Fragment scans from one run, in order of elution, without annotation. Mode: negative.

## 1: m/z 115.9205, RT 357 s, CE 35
    99.9255 | 999
    115.9204 | 855
    97.9310 | 89
    67.0788 | 56
    62.9384 | 49
    58.9653 | 48
    98.0243 | 48

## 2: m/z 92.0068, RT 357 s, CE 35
    61.9936 | 999
    81.8737 | 941
    64.0352 | 920

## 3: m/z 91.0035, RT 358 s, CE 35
    52.3243 | 999
    79.4742 | 908
    51.3860 | 893
    51.0478 | 891
    50.2512 | 842

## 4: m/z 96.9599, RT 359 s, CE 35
    96.9598 | 999
    79.9570 | 450
    78.9587 | 383

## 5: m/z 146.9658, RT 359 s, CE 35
    61.9881 | 999
    102.9317 | 33

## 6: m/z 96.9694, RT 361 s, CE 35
    79.9570 | 999
    78.9587 | 808

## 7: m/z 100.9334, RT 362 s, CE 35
    100.9333 | 999
    83.9305 | 437
    80.9724 | 278
    57.0341 | 275

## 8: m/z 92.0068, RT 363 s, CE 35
    67.4225 | 999
    74.3365 | 977
    83.9746 | 961
    53.3200 | 919
    55.0502 | 914
    84.7523 | 880
    54.9819 | 865
    52.1288 | 784

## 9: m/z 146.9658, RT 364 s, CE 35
    61.9881 | 999
    102.9318 | 28
    101.0243 | 23
    120.0263 | 22

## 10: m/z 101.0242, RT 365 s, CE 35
    101.0242 | 999
    60.8880 | 883
    66.9338 | 773
    66.8798 | 744

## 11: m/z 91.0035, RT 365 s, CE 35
    63.9623 | 999
    56.2486 | 994
    56.2571 | 915
    71.4409 | 814
    64.0058 | 786
    61.2294 | 780
    59.2872 | 765
    58.1316 | 724

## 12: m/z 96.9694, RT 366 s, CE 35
    79.9571 | 999
    78.9587 | 814

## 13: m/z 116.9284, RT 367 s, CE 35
    99.9255 | 999
    116.9282 | 868
    73.0292 | 73

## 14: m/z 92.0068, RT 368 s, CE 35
    89.5689 | 999
    74.0425 | 957
    70.7494 | 918
    55.7204 | 889
    78.7818 | 867

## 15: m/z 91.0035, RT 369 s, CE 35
    67.7093 | 999
    81.7400 | 937
    56.5023 | 865

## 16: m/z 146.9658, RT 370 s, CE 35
    61.9881 | 999
    102.9317 | 34

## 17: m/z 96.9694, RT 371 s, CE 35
    79.9571 | 999
    78.9587 | 758
    64.7971 | 22

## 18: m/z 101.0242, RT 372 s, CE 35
    83.9305 | 999
    55.0367 | 930
    70.9126 | 832
    94.0302 | 753

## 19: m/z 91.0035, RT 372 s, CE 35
    63.4276 | 999
    89.4930 | 881
    78.2919 | 836
    82.4782 | 817

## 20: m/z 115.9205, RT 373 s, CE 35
    99.9255 | 999
    115.9204 | 759
    97.9310 | 77
    74.0244 | 55
    91.1209 | 54
    61.0453 | 51

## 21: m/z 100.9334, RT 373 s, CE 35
    100.9335 | 999
    57.0343 | 682
    83.9306 | 666
    61.0797 | 453
    73.9397 | 403

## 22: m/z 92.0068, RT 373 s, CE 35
    75.4947 | 999
    89.6655 | 998
    53.5895 | 954
    70.8809 | 951
    90.4062 | 950
    60.7511 | 917
    71.8990 | 914
    87.0983 | 873
    60.5066 | 833

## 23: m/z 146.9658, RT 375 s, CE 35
    61.9881 | 999
    102.9318 | 28
    101.0243 | 25

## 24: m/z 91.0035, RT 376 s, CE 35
    67.0306 | 999
    53.9233 | 997
    53.9247 | 938
    62.0248 | 933
    76.9360 | 805

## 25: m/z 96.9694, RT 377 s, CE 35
    79.9571 | 999
    78.9587 | 778
    89.0560 | 23

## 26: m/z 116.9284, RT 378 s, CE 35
    99.9255 | 999
    116.9282 | 818
    73.0292 | 64
    71.0500 | 23

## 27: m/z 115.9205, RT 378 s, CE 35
    99.9254 | 999
    115.9204 | 941
    97.9311 | 126
    74.0246 | 57
    97.9017 | 56

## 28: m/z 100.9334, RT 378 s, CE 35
    100.9332 | 999
    83.9309 | 643
    56.0156 | 571

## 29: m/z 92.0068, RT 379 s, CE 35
    77.9669 | 999
    75.6264 | 991
    57.2630 | 953
    87.0307 | 920
    60.0375 | 912
    57.7026 | 854
    69.8734 | 846

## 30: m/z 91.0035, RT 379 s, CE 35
    51.6431 | 999
    82.3866 | 873
    70.9109 | 796
    66.3096 | 766
    76.9335 | 749
    73.4990 | 690

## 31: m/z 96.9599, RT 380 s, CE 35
    96.9598 | 999
    79.9570 | 437
    78.9587 | 349
    55.0583 | 9

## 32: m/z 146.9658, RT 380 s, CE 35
    61.9880 | 999
    101.0240 | 22

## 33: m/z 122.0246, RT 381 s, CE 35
    94.0294 | 999
    122.0244 | 742
    92.0265 | 522
    61.9881 | 474
    66.0347 | 311
    75.0085 | 289

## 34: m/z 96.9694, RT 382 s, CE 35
    79.9571 | 999
    78.9587 | 807
    80.0941 | 23
    85.1084 | 21

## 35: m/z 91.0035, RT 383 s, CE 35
    61.7748 | 999
    53.6221 | 984
    56.0572 | 958
    56.2773 | 954
    55.9376 | 922

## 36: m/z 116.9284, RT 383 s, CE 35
    99.9255 | 999
    116.9282 | 857
    73.0292 | 78
    71.0499 | 25

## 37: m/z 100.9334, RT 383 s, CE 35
    100.9333 | 999
    83.9307 | 772
    57.0343 | 661
    58.1004 | 611
    55.3360 | 537
    81.3645 | 531

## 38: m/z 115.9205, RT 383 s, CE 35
    99.9255 | 999
    115.9204 | 786
    97.9312 | 88
    67.3266 | 63
    77.5839 | 63
    99.1525 | 57
    85.8186 | 57
    65.5731 | 55
    63.1457 | 54
    108.5178 | 53
    64.4004 | 53

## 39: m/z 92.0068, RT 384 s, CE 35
    64.0377 | 999
    68.8431 | 986
    55.1306 | 972
    87.1058 | 895
    68.5729 | 895
    52.4262 | 782

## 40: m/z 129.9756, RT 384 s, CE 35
    61.9881 | 999
    88.0401 | 86
    98.9390 | 33
    100.9333 | 31

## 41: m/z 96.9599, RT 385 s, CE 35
    96.9598 | 999
    79.9571 | 461
    78.9587 | 334

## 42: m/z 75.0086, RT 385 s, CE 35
    75.0084 | 999
    58.1469 | 59

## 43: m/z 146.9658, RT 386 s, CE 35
    61.9881 | 999
    102.9318 | 29

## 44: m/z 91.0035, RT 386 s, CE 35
    51.8577 | 999
    56.4066 | 861
    63.8372 | 829
    57.5862 | 677

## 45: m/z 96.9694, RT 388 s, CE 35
    79.9571 | 999
    78.9587 | 796
    68.8797 | 20

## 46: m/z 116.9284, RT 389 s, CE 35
    99.9255 | 999
    116.9282 | 859
    73.0292 | 80
    71.0499 | 25

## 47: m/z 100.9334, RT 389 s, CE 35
    100.9335 | 999
    57.0343 | 687

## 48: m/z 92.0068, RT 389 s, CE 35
    78.5064 | 999
    68.4794 | 997
    52.6235 | 986
    54.5141 | 979
    56.2998 | 939

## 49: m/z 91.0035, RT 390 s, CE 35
    60.4448 | 999
    59.8828 | 984
    69.7316 | 982
    53.9769 | 931
    62.5590 | 905
    50.9831 | 871
    51.8644 | 840

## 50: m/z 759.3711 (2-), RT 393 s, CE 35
    128.0350 | 999
    256.1300 | 443
    145.0979 | 284
    212.1402 | 228
    127.0510 | 129
    184.1088 | 77
    124.0401 | 77
    129.0384 | 53
    257.1341 | 52
    167.0458 | 51
    98.0246 | 45
    113.0717 | 43
    195.1135 | 40
    167.0826 | 35

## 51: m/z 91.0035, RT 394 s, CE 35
    51.9833 | 999
    58.2522 | 943
    85.9362 | 894
    58.6685 | 858

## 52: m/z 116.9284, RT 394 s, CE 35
    99.9255 | 999
    116.9282 | 827
    73.0292 | 74

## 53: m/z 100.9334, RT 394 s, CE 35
    100.9334 | 999
    57.0344 | 786
    83.9306 | 417
    59.4562 | 327
    95.5927 | 304

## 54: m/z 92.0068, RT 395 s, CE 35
    86.6799 | 999
    55.8983 | 982
    84.6419 | 935
    52.1077 | 913

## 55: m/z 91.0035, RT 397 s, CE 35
    50.4213 | 999
    79.7639 | 987

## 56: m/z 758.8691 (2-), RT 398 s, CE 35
    128.0350 | 999
    256.1301 | 473
    145.0979 | 240
    212.1402 | 176
    127.0510 | 110
    173.5435 | 84
    184.1089 | 75
    173.5326 | 60
    167.0459 | 57
    124.0401 | 52
    167.0823 | 52
    114.0557 | 42
    184.0723 | 34
    98.0243 | 31

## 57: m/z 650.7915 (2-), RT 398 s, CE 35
    128.0350 | 999
    115.0509 | 913
    256.1300 | 437
    145.0614 | 266
    181.0979 | 253
    145.0979 | 251
    212.1402 | 238
    73.0404 | 197
    339.1670 | 194
    96.0088 | 169
    180.1026 | 167
    113.0716 | 163
    173.5354 | 135
    224.1401 | 118

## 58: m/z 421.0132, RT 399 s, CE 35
    194.9883 | 999
    149.0005 | 363
    106.9279 | 354
    344.9955 | 307
    408.7747 | 299
    142.0834 | 293
    76.9006 | 276
    376.0829 | 259
    64.9759 | 242

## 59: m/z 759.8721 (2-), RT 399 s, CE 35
    128.0350 | 999
    256.1301 | 400
    145.0979 | 242
    212.1402 | 193
    129.0383 | 110
    127.0510 | 109
    257.1338 | 92
    184.1086 | 59
    124.0400 | 57
    167.0460 | 49
    173.5386 | 49
    167.0819 | 44
    114.0557 | 37
    184.0724 | 36

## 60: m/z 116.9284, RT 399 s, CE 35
    99.9255 | 999
    116.9282 | 848
    73.0292 | 63
    100.9256 | 23
    71.0499 | 21

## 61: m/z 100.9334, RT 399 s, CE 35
    100.9333 | 999
    80.8786 | 292
    57.0342 | 291
    96.0503 | 278
    83.9309 | 262

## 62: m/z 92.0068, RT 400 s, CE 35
    73.7410 | 999
    72.4050 | 892
    54.8708 | 822
    71.7232 | 812
    60.9044 | 768
    89.4403 | 757
    51.5877 | 755
    68.8121 | 744
    62.6175 | 728

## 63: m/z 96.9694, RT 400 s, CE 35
    79.9570 | 999
    78.9587 | 749
    69.0824 | 21

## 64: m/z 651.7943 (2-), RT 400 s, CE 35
    128.0350 | 999
    115.0510 | 925
    256.1301 | 449
    181.0980 | 259
    145.0980 | 256
    173.5395 | 250
    145.0615 | 241
    212.1402 | 222
    96.0088 | 211
    73.0405 | 203
    113.0716 | 199
    180.1026 | 181
    339.1674 | 155
    129.0383 | 120

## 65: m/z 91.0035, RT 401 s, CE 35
    80.2473 | 999
    69.7663 | 959
    54.0563 | 818

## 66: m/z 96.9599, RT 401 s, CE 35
    96.9598 | 999
    79.9571 | 460
    78.9587 | 382
    77.9338 | 12
    86.1045 | 11
    54.0133 | 11

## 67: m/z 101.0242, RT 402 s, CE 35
    57.0343 | 999
    74.9323 | 617

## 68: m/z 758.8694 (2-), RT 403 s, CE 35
    173.5371 | 999
    128.0350 | 920
    256.1300 | 329
    145.0979 | 243
    212.1409 | 138
    127.0509 | 96
    167.0456 | 63
    184.1091 | 42
    129.0385 | 40
    617.1937 | 38
    167.0823 | 38
    1283.0114 | 36
    116.0348 | 35
    114.0561 | 34

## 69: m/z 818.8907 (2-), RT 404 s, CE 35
    128.0350 | 999
    256.1300 | 687
    212.1402 | 348
    145.0979 | 316
    127.0508 | 101
    173.5354 | 69
    167.0455 | 55
    124.0401 | 48
    184.0725 | 40
    257.1339 | 39
    82.0296 | 31
    173.5447 | 30
    195.1140 | 29
    129.0385 | 29

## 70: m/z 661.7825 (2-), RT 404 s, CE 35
    128.0350 | 999
    173.5422 | 847
    115.0510 | 746
    173.5330 | 448
    256.1304 | 326
    145.0615 | 324
    803.1204 | 280
    73.0404 | 274
    74.3978 | 255
    709.2790 | 254
    917.3928 | 250
    96.0088 | 247
    205.8915 | 247
    977.7442 | 246

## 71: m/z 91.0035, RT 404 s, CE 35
    70.8685 | 999
    81.0157 | 986
    85.6726 | 941
    70.1227 | 919

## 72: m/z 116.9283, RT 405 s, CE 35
    99.9255 | 999
    116.9282 | 813
    73.0291 | 76

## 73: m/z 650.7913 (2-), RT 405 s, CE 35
    128.0350 | 999
    115.0510 | 960
    256.1298 | 414
    145.0614 | 255
    145.0979 | 251
    73.0404 | 242
    181.0981 | 218
    113.0717 | 197
    180.1025 | 182
    96.0088 | 179
    224.1402 | 168
    339.1663 | 163
    212.1404 | 156
    173.5368 | 150

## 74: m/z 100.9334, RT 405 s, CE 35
    100.9334 | 999
    57.0343 | 236
    63.8104 | 226
    54.2880 | 225
    79.2251 | 215
    87.7652 | 200

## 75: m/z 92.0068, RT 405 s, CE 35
    58.3163 | 999

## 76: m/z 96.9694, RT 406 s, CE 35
    79.9571 | 999
    78.9587 | 799

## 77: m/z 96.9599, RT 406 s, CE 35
    96.9598 | 999
    79.9570 | 435
    78.9587 | 330
    61.8953 | 13
    89.8654 | 11
    62.0670 | 10
    54.0017 | 9

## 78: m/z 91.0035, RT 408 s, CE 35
    60.2548 | 999
    76.5983 | 995
    66.8773 | 972
    77.3025 | 918
    56.5089 | 818

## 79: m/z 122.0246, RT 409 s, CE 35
    94.0295 | 999
    122.0246 | 891
    66.0347 | 676
    92.0264 | 625
    61.9881 | 531

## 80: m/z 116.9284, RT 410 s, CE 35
    99.9255 | 999
    116.9282 | 865
    73.0292 | 68

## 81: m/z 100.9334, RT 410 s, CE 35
    100.9334 | 999
    83.9307 | 659
    57.0343 | 584
    85.0074 | 399

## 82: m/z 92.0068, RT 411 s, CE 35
    71.0840 | 999
    59.1536 | 959
    57.8522 | 920

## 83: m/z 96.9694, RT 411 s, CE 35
    79.9571 | 999
    78.9587 | 852
    59.2856 | 30
    90.6866 | 23

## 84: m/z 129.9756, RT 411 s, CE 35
    61.9881 | 999
    88.0401 | 96
    100.9332 | 55
    85.0291 | 21

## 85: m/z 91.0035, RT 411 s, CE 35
    62.4773 | 999
    55.1799 | 943
    53.9694 | 922
    76.1831 | 920
    73.2820 | 849
    57.9387 | 842
    50.7990 | 836
    89.1726 | 833
    56.3924 | 814
    51.8251 | 795

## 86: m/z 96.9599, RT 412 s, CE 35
    96.9598 | 999
    79.9571 | 456
    78.9587 | 403
    77.4542 | 14
    55.3870 | 12
    52.4933 | 11
    60.1824 | 11
    85.4114 | 10
    68.2588 | 10

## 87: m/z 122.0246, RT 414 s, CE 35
    122.0245 | 999
    94.0296 | 922
    92.0264 | 797
    109.9146 | 256
    91.8760 | 250
    110.0041 | 246
    93.0301 | 237

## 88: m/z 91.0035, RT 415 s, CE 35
    56.2472 | 999
    51.7938 | 950
    61.2503 | 870
    71.0380 | 834

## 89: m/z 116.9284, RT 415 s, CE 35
    99.9255 | 999
    116.9282 | 894
    73.0292 | 80
    71.0500 | 20

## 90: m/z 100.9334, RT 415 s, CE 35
    100.9333 | 999
    57.0343 | 426
    72.0074 | 387
    59.0597 | 372
    56.9589 | 358
    72.9382 | 346

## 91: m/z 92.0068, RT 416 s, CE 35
    70.8932 | 999
    74.9003 | 976
    63.7032 | 942
    60.6281 | 941
    85.5047 | 935
    74.4779 | 932

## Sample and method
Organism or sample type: Homo sapiens
Acquired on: Thermo Fusion Tribrid Orbitrap
Study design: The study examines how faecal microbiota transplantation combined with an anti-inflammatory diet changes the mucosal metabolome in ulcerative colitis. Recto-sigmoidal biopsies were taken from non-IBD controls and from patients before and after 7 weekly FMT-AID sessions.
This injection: treatment: before FMT-AID; material: colon biopsy; clinical group: ulcerative colitis; factor: Pre-FMT; chromatography: Reversed phase; ACQUITY UPLC CSH C18 (100 x 1 mm, 1.7 um)
Study: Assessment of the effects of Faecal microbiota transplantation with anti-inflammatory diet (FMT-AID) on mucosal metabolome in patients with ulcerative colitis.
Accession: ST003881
